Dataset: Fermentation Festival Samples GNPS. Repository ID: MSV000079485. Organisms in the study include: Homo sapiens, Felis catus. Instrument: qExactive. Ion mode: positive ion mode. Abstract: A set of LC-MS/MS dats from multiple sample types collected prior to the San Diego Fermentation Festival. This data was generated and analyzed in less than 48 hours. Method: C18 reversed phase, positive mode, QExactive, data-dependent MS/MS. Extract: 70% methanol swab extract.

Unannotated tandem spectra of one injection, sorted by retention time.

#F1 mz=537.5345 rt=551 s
281.2946 Th / 231
282.2787 Th / 999
299.3051 Th / 128

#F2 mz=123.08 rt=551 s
123.0667 Th / 168
123.0795 Th / 999
123.0918 Th / 820
123.1169 Th / 179

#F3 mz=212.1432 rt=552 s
120.0811 Th / 215
167.9249 Th / 35
170.1908 Th / 47
181.1010 Th / 306
197.1322 Th / 54
212.1432 Th / 999

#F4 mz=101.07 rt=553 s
101.0349 Th / 633
101.0712 Th / 999
101.0792 Th / 211
101.1077 Th / 380

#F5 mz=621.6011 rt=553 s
211.0941 Th / 213
281.2945 Th / 361
282.2785 Th / 999
282.3087 Th / 47
299.3056 Th / 341

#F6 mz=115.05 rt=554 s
101.9425 Th / 63
109.8577 Th / 66
115.0504 Th / 999

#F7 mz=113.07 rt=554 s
113.0600 Th / 86
113.0714 Th / 400
113.0837 Th / 96
113.0904 Th / 759
113.1075 Th / 999

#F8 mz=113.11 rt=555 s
113.0235 Th / 25
113.0603 Th / 138
113.0713 Th / 403
113.0837 Th / 115
113.0905 Th / 709
113.1075 Th / 999

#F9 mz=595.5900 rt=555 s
123.1164 Th / 72
180.1446 Th / 74
241.0884 Th / 82
281.2946 Th / 367
282.2766 Th / 999
283.2818 Th / 921
299.3053 Th / 270
300.3085 Th / 346
358.7140 Th / 67
439.0121 Th / 78

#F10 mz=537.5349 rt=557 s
281.2947 Th / 221
282.2787 Th / 999
299.3051 Th / 123

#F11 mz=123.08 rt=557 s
123.0432 Th / 35
123.0667 Th / 134
123.0794 Th / 999
123.0918 Th / 802
123.1166 Th / 146

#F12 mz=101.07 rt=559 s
101.0349 Th / 646
101.0713 Th / 999
101.0792 Th / 202
101.1077 Th / 446

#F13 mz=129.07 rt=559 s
111.0811 Th / 69
111.0919 Th / 85
112.0953 Th / 999

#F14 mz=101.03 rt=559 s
101.0349 Th / 676
101.0714 Th / 999
101.0793 Th / 176
101.1077 Th / 420

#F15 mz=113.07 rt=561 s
113.0598 Th / 227
113.0713 Th / 629
113.0837 Th / 161
113.0904 Th / 785
113.1075 Th / 999

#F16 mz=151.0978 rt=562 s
105.0701 Th / 29
107.0857 Th / 110
109.0763 Th / 91
109.1014 Th / 23
110.0715 Th / 462
111.0793 Th / 682
124.0869 Th / 123
133.1012 Th / 21
134.0712 Th / 106
151.0976 Th / 999

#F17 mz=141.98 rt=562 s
100.0509 Th / 999
100.0874 Th / 171
100.9571 Th / 67
101.0712 Th / 49
111.0922 Th / 49
112.0873 Th / 48
113.9639 Th / 162
118.9675 Th / 593
125.1074 Th / 131
131.9742 Th / 45

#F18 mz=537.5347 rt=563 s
281.2946 Th / 226
282.2787 Th / 999
299.3051 Th / 133

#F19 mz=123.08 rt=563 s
123.0679 Th / 164
123.0794 Th / 999
123.0917 Th / 679
123.1170 Th / 123

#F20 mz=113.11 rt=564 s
111.0918 Th / 19
113.1074 Th / 999

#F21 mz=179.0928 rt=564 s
110.0713 Th / 31
111.0920 Th / 36
120.0558 Th / 51
136.0869 Th / 50
137.0820 Th / 999
138.1022 Th / 58
161.0818 Th / 33
162.1021 Th / 64
179.0922 Th / 191

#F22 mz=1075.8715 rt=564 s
147.1197 Th / 68
171.0143 Th / 251
197.0115 Th / 175
198.9916 Th / 65
213.0067 Th / 303
214.9853 Th / 275
229.0010 Th / 999
230.9814 Th / 46
232.9964 Th / 75
239.1098 Th / 48
240.9838 Th / 68
247.0116 Th / 209
254.9625 Th / 48
254.9997 Th / 140
256.9785 Th / 65
267.0900 Th / 132
281.1050 Th / 162
283.0848 Th / 72
291.1136 Th / 43
297.1001 Th / 54
299.0805 Th / 47
325.0756 Th / 243
433.2986 Th / 57
435.2771 Th / 150
449.2920 Th / 44
601.4869 Th / 519
683.2105 Th / 45
769.6737 Th / 245

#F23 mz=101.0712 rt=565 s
100.9084 Th / 12
101.0348 Th / 634
101.0712 Th / 999
101.0792 Th / 205
101.1076 Th / 345

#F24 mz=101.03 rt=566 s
101.0349 Th / 762
101.0713 Th / 999
101.0793 Th / 192
101.1078 Th / 507

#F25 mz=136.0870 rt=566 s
107.0606 Th / 20
109.0107 Th / 18
109.0762 Th / 331
119.0606 Th / 55
121.0640 Th / 18
136.0867 Th / 999

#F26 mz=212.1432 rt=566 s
120.0807 Th / 221
126.8498 Th / 41
170.0559 Th / 48
181.1009 Th / 222
212.1431 Th / 999

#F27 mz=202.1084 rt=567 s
114.9565 Th / 145
120.0557 Th / 72
121.0633 Th / 41
128.9508 Th / 68
132.9661 Th / 55
134.0713 Th / 168
161.0820 Th / 999
162.0896 Th / 166
175.0977 Th / 67
178.9599 Th / 143
179.0920 Th / 143
185.0823 Th / 40
202.1085 Th / 541

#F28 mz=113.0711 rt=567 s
113.0599 Th / 149
113.0712 Th / 662
113.0837 Th / 168
113.0904 Th / 760
113.1074 Th / 999

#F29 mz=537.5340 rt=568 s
281.2946 Th / 223
282.2786 Th / 999
299.3051 Th / 129

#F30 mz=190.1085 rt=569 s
108.0561 Th / 64
109.0761 Th / 246
110.0715 Th / 764
111.0792 Th / 541
112.0871 Th / 348
122.0708 Th / 58
124.0869 Th / 90
133.0760 Th / 59
134.0712 Th / 221
136.0866 Th / 57
138.1024 Th / 57
148.0867 Th / 66
149.0813 Th / 94
150.1024 Th / 360
151.0976 Th / 999
152.1054 Th / 274
165.1141 Th / 147
175.0977 Th / 539

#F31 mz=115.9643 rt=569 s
115.9640 Th / 54
116.0712 Th / 242
116.1069 Th / 324
116.1435 Th / 999

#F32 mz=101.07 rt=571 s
101.0348 Th / 657
101.0712 Th / 999
101.0792 Th / 192
101.1076 Th / 383

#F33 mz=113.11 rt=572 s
113.0602 Th / 159
113.0713 Th / 596
113.0836 Th / 127
113.0904 Th / 844
113.1074 Th / 999

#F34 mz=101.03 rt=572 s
101.0349 Th / 651
101.0713 Th / 999
101.0792 Th / 218
101.1077 Th / 359

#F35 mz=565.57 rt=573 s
281.2944 Th / 224
282.2786 Th / 999
299.3051 Th / 153
309.3255 Th / 208
310.3098 Th / 961
327.3358 Th / 125

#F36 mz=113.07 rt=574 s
113.0599 Th / 102
113.0712 Th / 583
113.0838 Th / 137
113.0905 Th / 890
113.1075 Th / 999

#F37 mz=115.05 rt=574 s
115.0503 Th / 626
115.0757 Th / 211
115.0871 Th / 254
115.0949 Th / 999
115.1233 Th / 251

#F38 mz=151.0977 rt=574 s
105.0701 Th / 31
107.0858 Th / 123
109.0651 Th / 33
109.0762 Th / 79
109.1016 Th / 33
110.0715 Th / 455
111.0793 Th / 699
124.0870 Th / 115
133.1010 Th / 24
134.0710 Th / 97
151.0976 Th / 999

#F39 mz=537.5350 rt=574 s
281.2946 Th / 221
282.2787 Th / 999
299.3051 Th / 127

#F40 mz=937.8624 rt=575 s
197.0122 Th / 201
198.9907 Th / 130
213.0066 Th / 339
214.9855 Th / 417
223.0266 Th / 40
229.0011 Th / 999
230.9794 Th / 131
232.9963 Th / 197
247.0121 Th / 254
248.9908 Th / 35
420.6526 Th / 31
435.2729 Th / 52
937.8582 Th / 128

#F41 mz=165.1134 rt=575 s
107.0607 Th / 86
109.0762 Th / 50
110.0716 Th / 39
111.0795 Th / 65
111.0919 Th / 124
119.0859 Th / 35
121.0765 Th / 40
122.0235 Th / 34
122.0715 Th / 135
123.0664 Th / 112
123.0795 Th / 27
123.0917 Th / 142
123.1172 Th / 21
124.0510 Th / 51
124.0870 Th / 666
125.0947 Th / 125
136.0867 Th / 33
137.0601 Th / 22
137.0961 Th / 44
138.1022 Th / 72
147.0807 Th / 23
148.0868 Th / 346
165.1135 Th / 999

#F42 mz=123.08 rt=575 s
117.2346 Th / 19
121.4987 Th / 20
123.0794 Th / 999

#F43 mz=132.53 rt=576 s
100.0147 Th / 43
101.0110 Th / 49
105.0702 Th / 131
112.0360 Th / 101
113.9639 Th / 236
115.9642 Th / 85
116.9720 Th / 101
117.9596 Th / 999
118.9680 Th / 203
125.9726 Th / 47

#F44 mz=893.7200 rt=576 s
109.1016 Th / 16
135.1167 Th / 16
319.2236 Th / 523
575.5023 Th / 65
597.4863 Th / 62
613.4797 Th / 320
637.4795 Th / 447
893.7183 Th / 999

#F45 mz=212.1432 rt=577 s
119.0603 Th / 40
120.0808 Th / 274
145.1884 Th / 30
170.1908 Th / 55
181.1005 Th / 282
197.1320 Th / 51
212.1431 Th / 999

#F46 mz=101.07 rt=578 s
101.0349 Th / 608
101.0713 Th / 999
101.0793 Th / 213
101.1078 Th / 337

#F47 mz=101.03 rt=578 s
101.0349 Th / 650
101.0712 Th / 999
101.0793 Th / 188
101.1076 Th / 323

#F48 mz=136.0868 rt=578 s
108.0559 Th / 12
109.0110 Th / 18
109.0763 Th / 323
119.0602 Th / 92
121.0637 Th / 17
136.0867 Th / 999

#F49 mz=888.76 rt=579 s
105.0697 Th / 107
107.0858 Th / 424
109.1014 Th / 999
119.0856 Th / 254
121.1014 Th / 434
123.1170 Th / 572
131.0856 Th / 71
133.1014 Th / 243
135.1169 Th / 463
137.1323 Th / 366
145.1012 Th / 76
147.1166 Th / 245
149.1323 Th / 311
161.1320 Th / 278
163.1109 Th / 74
163.1481 Th / 309
173.1326 Th / 86
175.1476 Th / 99
239.2368 Th / 77
243.2099 Th / 240
261.2208 Th / 353
263.2371 Th / 94
279.2314 Th / 451
313.2738 Th / 107
337.2723 Th / 74
575.5015 Th / 716
591.4964 Th / 243
615.4974 Th / 296

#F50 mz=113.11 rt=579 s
113.0600 Th / 158
113.0713 Th / 616
113.0836 Th / 159
113.0904 Th / 762
113.1075 Th / 999

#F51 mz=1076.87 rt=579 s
171.0138 Th / 225
197.0109 Th / 204
213.0060 Th / 249
214.0053 Th / 53
214.9860 Th / 279
229.0012 Th / 999
230.0007 Th / 288
232.9953 Th / 215
239.1135 Th / 69
240.9832 Th / 78
247.0119 Th / 177
248.9897 Th / 51
254.9635 Th / 84
254.9977 Th / 80
255.9617 Th / 58
256.9784 Th / 64
267.0895 Th / 215
268.0904 Th / 77
281.1050 Th / 164
283.0846 Th / 84
325.0764 Th / 148
409.1732 Th / 52
433.2996 Th / 61
601.4850 Th / 216
602.4843 Th / 308
769.6696 Th / 71
770.6766 Th / 206
815.3441 Th / 49
